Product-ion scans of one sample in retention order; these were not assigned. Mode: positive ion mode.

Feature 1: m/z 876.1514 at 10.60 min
239.2370: I = 1
265.2529: I = 3
313.2745: I = 1
339.2897: I = 2
575.5038: I = 13
575.6822: I = 1
576.5030: I = 2
577.5179: I = 100
578.5234: I = 1
579.5322: I = 6
602.5211: I = 1
603.5337: I = 80
605.5494: I = 6
859.7756: I = 7
873.9966: I = 2

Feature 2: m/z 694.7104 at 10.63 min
123.1155: I = 2
263.2744: I = 2
281.2851: I = 3
282.3120: I = 4
300.3204: I = 2
319.3388: I = 3
323.3325: I = 7
337.3427: I = 6
338.3823: I = 3
379.3892: I = 8
416.2690: I = 1
579.5328: I = 15
606.6417: I = 3
634.6453: I = 8
676.6933: I = 12
676.7175: I = 5
676.7411: I = 2
694.7044: I = 100

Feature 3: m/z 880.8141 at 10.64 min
577.5110: I = 2
578.5185: I = 7
579.5259: I = 14
580.5272: I = 17
581.5317: I = 10
582.5359: I = 1
583.5411: I = 1
603.5273: I = 1
604.5400: I = 3
605.5388: I = 7
606.5425: I = 10
607.5474: I = 7
863.7960: I = 1
880.8058: I = 100

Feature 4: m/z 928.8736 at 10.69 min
263.2379: I = 2
265.2523: I = 2
289.2529: I = 1
339.2889: I = 3
577.5162: I = 7
599.5034: I = 7
601.5189: I = 53
603.5349: I = 39
605.5504: I = 14
627.5354: I = 19
629.5507: I = 100
631.5668: I = 54
633.5831: I = 2
655.5667: I = 8
657.5810: I = 1
893.7978: I = 5
911.8074: I = 32
925.8618: I = 2

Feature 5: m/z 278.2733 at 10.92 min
98.9761: I = 15
121.0271: I = 4
149.0230: I = 100
158.0114: I = 34
205.0846: I = 21
218.0327: I = 3
218.0696: I = 3
243.1279: I = 1

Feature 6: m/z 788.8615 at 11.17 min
184.0727: I = 18
284.2948: I = 5
340.3566: I = 5
603.5349: I = 12
742.8150: I = 1
771.8134: I = 1
788.8576: I = 100

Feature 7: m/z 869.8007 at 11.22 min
207.9988: I = 1
581.5430: I = 1
582.5355: I = 1
591.6677: I = 1
592.6768: I = 1
662.6040: I = 1
684.5947: I = 2
784.5814: I = 2
784.6320: I = 1
804.5121: I = 1
809.5371: I = 1
809.5944: I = 1
809.6670: I = 1
811.6056: I = 2
867.0211: I = 2
869.7947: I = 100

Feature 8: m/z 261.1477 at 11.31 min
62.9844: I = 13
98.9752: I = 85
99.9779: I = 46
140.0026: I = 24
140.9754: I = 14
142.0307: I = 19
149.0937: I = 10
158.9950: I = 15
159.0070: I = 5
159.0390: I = 15
160.0069: I = 31
177.0691: I = 27
201.0734: I = 100
202.0133: I = 9
202.0731: I = 17
226.1904: I = 12
242.9616: I = 38

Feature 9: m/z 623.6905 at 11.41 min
282.3149: I = 2
300.3257: I = 100
301.3287: I = 89
620.7073: I = 3
621.7061: I = 1

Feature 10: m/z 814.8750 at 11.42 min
125.0023: I = 1
184.0718: I = 24
185.0745: I = 4
536.5999: I = 1
536.6212: I = 3
616.6024: I = 2
620.7092: I = 5
629.5516: I = 1
634.6633: I = 1
652.6533: I = 3
745.5222: I = 5
747.4889: I = 1
768.8322: I = 3
768.8577: I = 1
796.6775: I = 5
796.6981: I = 2
812.1186: I = 1
814.8762: I = 100

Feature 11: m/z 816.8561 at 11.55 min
184.0731: I = 32
631.5674: I = 8
770.8472: I = 100
798.8658: I = 7

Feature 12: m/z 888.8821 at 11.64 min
321.3092: I = 1
533.5277: I = 9
547.5457: I = 3
559.5453: I = 1
561.5624: I = 5
575.5677: I = 1
589.5904: I = 13
591.6180: I = 2
603.6141: I = 2
615.6025: I = 1
617.6215: I = 40
703.6568: I = 2
830.9075: I = 2
871.8577: I = 3
871.9054: I = 1
871.9405: I = 1
886.0510: I = 1
888.8750: I = 100

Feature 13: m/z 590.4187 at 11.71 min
133.0826: I = 14
147.0906: I = 5
177.1175: I = 3
235.1278: I = 3
247.2068: I = 6
270.3050: I = 6
284.3244: I = 27
291.2288: I = 23
312.3601: I = 9
335.2578: I = 10
340.3991: I = 11
441.3344: I = 11
447.2488: I = 6
447.2697: I = 7
505.2197: I = 4
530.1285: I = 4
530.2894: I = 5
573.4019: I = 100

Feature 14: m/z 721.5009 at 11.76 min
59.0632: I = 2
356.3828: I = 2
397.2778: I = 2
451.2159: I = 1
451.2342: I = 1
451.2534: I = 1
493.3305: I = 1
580.5086: I = 1
605.5358: I = 1
606.5594: I = 19
623.4771: I = 1
623.5074: I = 1
661.1534: I = 1
704.5087: I = 1
721.5053: I = 100

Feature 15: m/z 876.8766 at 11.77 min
327.3224: I = 1
533.5298: I = 13
547.5507: I = 7
561.5634: I = 5
575.4982: I = 2
576.5154: I = 3
577.5187: I = 34
577.5916: I = 10
579.5287: I = 2
589.5904: I = 4
591.6087: I = 6
603.5306: I = 20
603.6028: I = 5
605.6239: I = 47
619.6260: I = 2
648.7219: I = 1
691.6455: I = 10
876.8738: I = 100

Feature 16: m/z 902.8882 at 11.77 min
533.5203: I = 4
547.5510: I = 5
559.5444: I = 7
561.5598: I = 8
575.5815: I = 6
601.5118: I = 9
602.5143: I = 4
603.5369: I = 100
603.6076: I = 21
604.5303: I = 3
605.5427: I = 6
617.6201: I = 6
631.6387: I = 47
717.6680: I = 3
844.6669: I = 3
844.6981: I = 3
844.9155: I = 13
844.9442: I = 5

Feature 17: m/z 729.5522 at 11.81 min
308.2856: I = 7
339.1618: I = 9
339.2886: I = 100
340.2920: I = 82
390.2785: I = 44
391.2794: I = 43
451.3601: I = 6
463.2946: I = 8
587.5499: I = 7
588.5416: I = 37
613.6117: I = 10
614.5240: I = 10
631.5388: I = 8
711.5235: I = 8
711.5854: I = 15
711.6109: I = 7
711.7575: I = 7
712.5673: I = 11

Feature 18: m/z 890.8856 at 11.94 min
533.5302: I = 5
535.5414: I = 2
547.5453: I = 8
549.5635: I = 1
561.5596: I = 9
563.5757: I = 2
575.5792: I = 3
589.5921: I = 1
591.6076: I = 18
603.6071: I = 2
605.6250: I = 4
617.6236: I = 7
619.6391: I = 31
631.6370: I = 1
633.6473: I = 1
803.5533: I = 2
873.8768: I = 3
890.8884: I = 100

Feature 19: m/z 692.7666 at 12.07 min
282.3130: I = 3
286.3087: I = 2
300.3254: I = 6
301.1398: I = 15
302.1445: I = 10
310.3484: I = 1
328.3553: I = 53
356.3891: I = 1
370.4028: I = 7
412.4503: I = 3
413.2651: I = 31
414.2682: I = 46
454.4980: I = 6
496.5391: I = 2
538.5923: I = 4
577.5186: I = 25
675.4842: I = 1
692.7646: I = 100

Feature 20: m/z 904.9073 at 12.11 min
533.5248: I = 2
547.5468: I = 4
549.5528: I = 1
561.5598: I = 14
575.5743: I = 7
589.5937: I = 3
591.6053: I = 2
603.5374: I = 4
604.5372: I = 5
605.5463: I = 11
605.6241: I = 16
617.6248: I = 3
619.6394: I = 4
631.6448: I = 1
633.6531: I = 15
887.8899: I = 2
887.9316: I = 1
904.9053: I = 100

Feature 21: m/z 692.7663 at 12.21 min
300.3233: I = 2
301.1413: I = 17
302.1458: I = 11
310.3460: I = 2
328.3574: I = 84
338.3784: I = 1
356.3895: I = 22
370.4057: I = 4
412.4538: I = 1
413.2663: I = 34
414.2702: I = 51
454.4966: I = 1
538.5858: I = 2
538.6159: I = 1
577.5182: I = 31
675.4752: I = 1
692.7656: I = 100

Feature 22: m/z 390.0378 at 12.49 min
88.1142: I = 25
149.0232: I = 43
150.0259: I = 12
264.0103: I = 13
264.0298: I = 13
276.8961: I = 17
279.1707: I = 16
281.2472: I = 16
307.1439: I = 12
327.9472: I = 13
329.8385: I = 15
349.0518: I = 26
355.2411: I = 36
355.2841: I = 100
373.2343: I = 23
373.2858: I = 16
373.3112: I = 20
373.3271: I = 12

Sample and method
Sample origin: Mus musculus
Study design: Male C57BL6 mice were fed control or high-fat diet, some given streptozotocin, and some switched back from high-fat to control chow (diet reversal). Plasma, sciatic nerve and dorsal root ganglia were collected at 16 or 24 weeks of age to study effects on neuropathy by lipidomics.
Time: 24 weeks of age
Treatment: high-fat diet, diet reversed to control
Material: sciatic nerve
Strain: C57BL/6
Data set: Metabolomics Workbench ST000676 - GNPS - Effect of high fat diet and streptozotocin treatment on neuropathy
